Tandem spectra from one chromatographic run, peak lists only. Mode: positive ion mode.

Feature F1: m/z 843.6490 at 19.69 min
#MZ,norm. int.
119.048,20
147.044,999
148.047,60
165.054,15
247.207,20
401.267,33
419.279,356
420.281,67
425.377,129
426.378,28

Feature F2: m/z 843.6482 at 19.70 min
#MZ,norm. int.
119.048,20
147.044,999
148.047,64
245.188,12
247.206,16
401.268,31
419.279,362
420.282,58
425.378,137
426.379,24

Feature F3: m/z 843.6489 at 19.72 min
#MZ,norm. int.
119.048,23
147.044,999
148.047,57
165.054,16
247.206,19
401.269,35
419.279,352
420.282,59
425.378,138
426.379,31

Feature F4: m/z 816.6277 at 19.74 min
#MZ,norm. int.
95.084,104
137.134,59
149.130,48
191.175,49
341.230,139
359.243,999
359.316,38
360.241,79
441.373,646
442.378,123

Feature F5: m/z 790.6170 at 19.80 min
#MZ,norm. int.
157.102,50
159.115,62
161.135,46
299.274,69
317.281,117
393.353,154
395.367,632
396.375,105
411.363,999
412.366,195

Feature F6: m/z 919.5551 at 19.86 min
#MZ,norm. int.
191.070,107
261.218,59
591.257,754
592.260,178
595.471,49
623.506,110
624.503,86
677.292,183
678.316,68
919.564,999

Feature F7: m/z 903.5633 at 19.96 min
#MZ,norm. int.
177.055,55
519.242,15
520.246,55
521.244,14
575.258,33
593.284,16
606.283,123
607.280,24
886.555,14
903.562,999

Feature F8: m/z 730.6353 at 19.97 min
#MZ,norm. int.
95.082,62
109.102,58
121.099,63
137.132,98
219.209,114
237.220,200
255.230,999
273.240,339
441.373,597
442.378,110

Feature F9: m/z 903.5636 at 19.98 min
#MZ,norm. int.
492.247,14
519.237,22
520.244,85
548.278,18
575.262,41
593.276,13
606.283,158
607.285,33
886.563,18
903.565,999

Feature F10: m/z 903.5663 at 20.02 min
#MZ,norm. int.
492.252,28
519.240,41
520.246,151
548.276,40
575.259,66
593.274,37
606.283,277
607.289,40
635.286,22
903.566,999

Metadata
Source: Euphorbia myrsinites
Acquired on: Maxis II q-TOF
Preparation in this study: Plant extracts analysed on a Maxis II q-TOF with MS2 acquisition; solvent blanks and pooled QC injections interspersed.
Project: Various plant parts
Tags: Euphorbia, LC-MS
